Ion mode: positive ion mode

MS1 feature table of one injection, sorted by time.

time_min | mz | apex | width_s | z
4.69 | 165.053 | 5.1e1 | 3 | -
4.69 | 289.985 | 3.1e1 | 4 | -
4.69 | 169.973 | 2.0e1 | 5 | -
4.69 | 541.236 | 1.5e1 | 4 | -
4.71 | 115.965 | 1.8e1 | 6 | -
4.73 | 448.094 | 1.9e1 | 3 | -
4.74 | 112.015 | 2.1e1 | 7 | -
4.74 | 145.929 | 1.7e1 | 4 | -
4.74 | 655.188 | 4.6e1 | 3 | -
4.76 | 112.960 | 1.4e1 | 3 | -
4.78 | 184.975 | 1.4e1 | 3 | -
4.79 | 186.956 | 4.9e1 | 12 | -
4.80 | 111.983 | 2.1e1 | 6 | -
4.82 | 159.963 | 1.4e1 | 5 | -
4.83 | 577.159 | 5.7e1 | 4 | -
4.84 | 823.205 | 6.7e1 | 3 | -
4.84 | 165.051 | 3.2e1 | 4 | -
4.84 | 428.065 | 2.7e1 | 4 | -
4.84 | 449.095 | 1.2e1 | 4 | -
4.85 | 854.127 | 5.6e1 | 3 | -
4.85 | 169.976 | 2.2e1 | 4 | -
4.85 | 812.674 | 2.9e1 | 3 | -
4.85 | 1571.407 | 2.6e1 | 2 | -
4.86 | 795.128 | 6.7e1 | 4 | -
4.86 | 1595.322 | 4.8e1 | 4 | -
4.86 | 1542.408 | 3.3e1 | 3 | -
4.86 | 1564.334 | 2.8e1 | 4 | 1
4.86 | 797.125 | 2.8e1 | 4 | -
4.86 | 398.061 | 2.3e1 | 4 | -
4.87 | 798.149 | 5.2e1 | 4 | -
4.87 | 624.279 | 2.1e1 | 6 | -
4.88 | 413.062 | 4.6e1 | 4 | 2
4.88 | 827.132 | 4.2e1 | 3 | 1
4.89 | 648.074 | 3.9e1 | 5 | -
4.89 | 649.089 | 3.0e1 | 5 | -
4.89 | 786.194 | 2.4e1 | 4 | -
4.89 | 565.135 | 1.5e1 | 7 | -
4.89 | 870.127 | 1.4e1 | 4 | -
4.91 | 509.127 | 6.6e1 | 3 | -
4.92 | 851.250 | 2.4e1 | 2 | -
4.92 | 596.165 | 2.4e1 | 6 | -
4.92 | 112.017 | 1.9e1 | 6 | -
4.92 | 100.511 | 1.6e1 | 5 | -
4.93 | 577.156 | 5.9e1 | 5 | -
4.93 | 111.982 | 3.5e1 | 8 | -
4.93 | 154.992 | 2.4e1 | 3 | -
4.93 | 624.292 | 1.3e1 | 4 | -
4.94 | 321.063 | 2.0e1 | 3 | -
4.95 | 186.960 | 4.9e1 | 10 | -
4.96 | 112.956 | 1.3e1 | 3 | -
4.96 | 182.188 | 4.6e1 | 4 | -
4.98 | 347.076 | 6.4e1 | 3 | -
4.98 | 595.166 | 6.0e1 | 8 | -
4.98 | 159.965 | 1.8e1 | 9 | -
5.00 | 672.181 | 2.4e1 | 4 | -
5.00 | 117.954 | 1.9e1 | 4 | -
5.00 | 802.220 | 1.2e1 | 3 | -
5.01 | 595.158 | 6.4e1 | 10 | -
5.01 | 128.951 | 7.0e1 | 31 | -
5.01 | 169.978 | 1.8e1 | 9 | -
5.02 | 114.970 | 1.3e1 | 2 | -
5.03 | 734.101 | 2.2e1 | 3 | -
5.04 | 738.102 | 2.6e1 | 3 | -
5.04 | 139.989 | 1.5e1 | 5 | -
5.04 | 145.927 | 1.3e1 | 3 | -
5.04 | 565.150 | 1.3e1 | 2 | -
5.05 | 701.162 | 2.9e1 | 4 | -
5.07 | 347.076 | 4.6e1 | 5 | -
5.07 | 559.151 | 1.5e1 | 4 | -
5.09 | 141.958 | 5.4e1 | 9 | -
5.09 | 241.879 | 1.2e1 | 4 | -
5.10 | 509.120 | 6.1e1 | 4 | -
5.10 | 447.182 | 4.8e1 | 4 | -
5.11 | 186.955 | 5.5e1 | 6 | -
5.11 | 112.015 | 2.8e1 | 4 | -
5.12 | 127.040 | 2.0e1 | 2 | -
5.12 | 596.159 | 1.7e1 | 4 | -
5.12 | 154.986 | 1.7e1 | 5 | -
5.13 | 552.257 | 2.0e1 | 3 | -
5.14 | 111.982 | 3.3e1 | 9 | -
5.14 | 787.203 | 2.6e1 | 3 | -
5.16 | 594.271 | 4.1e1 | 4 | -
5.16 | 393.202 | 1.8e1 | 5 | -
5.18 | 639.186 | 5.8e1 | 3 | -
5.18 | 171.990 | 1.9e1 | 4 | -
5.18 | 182.981 | 1.7e1 | 3 | -
5.19 | 142.964 | 1.4e1 | 3 | -
5.20 | 433.113 | 4.2e1 | 3 | -
5.20 | 297.219 | 2.6e1 | 3 | -
5.20 | 115.965 | 2.0e1 | 9 | -
5.22 | 114.968 | 1.3e1 | 8 | -
5.23 | 105.034 | 2.3e1 | 3 | -
5.24 | 123.043 | 2.0e1 | 3 | -
5.25 | 110.017 | 2.6e1 | 5 | -
5.25 | 111.978 | 2.1e1 | 5 | -
5.25 | 145.926 | 1.6e1 | 2 | -
5.27 | 169.975 | 1.7e1 | 5 | -
5.27 | 158.006 | 1.3e1 | 5 | -
5.29 | 433.137 | 2.2e1 | 5 | -
5.29 | 631.095 | 1.8e1 | 4 | -
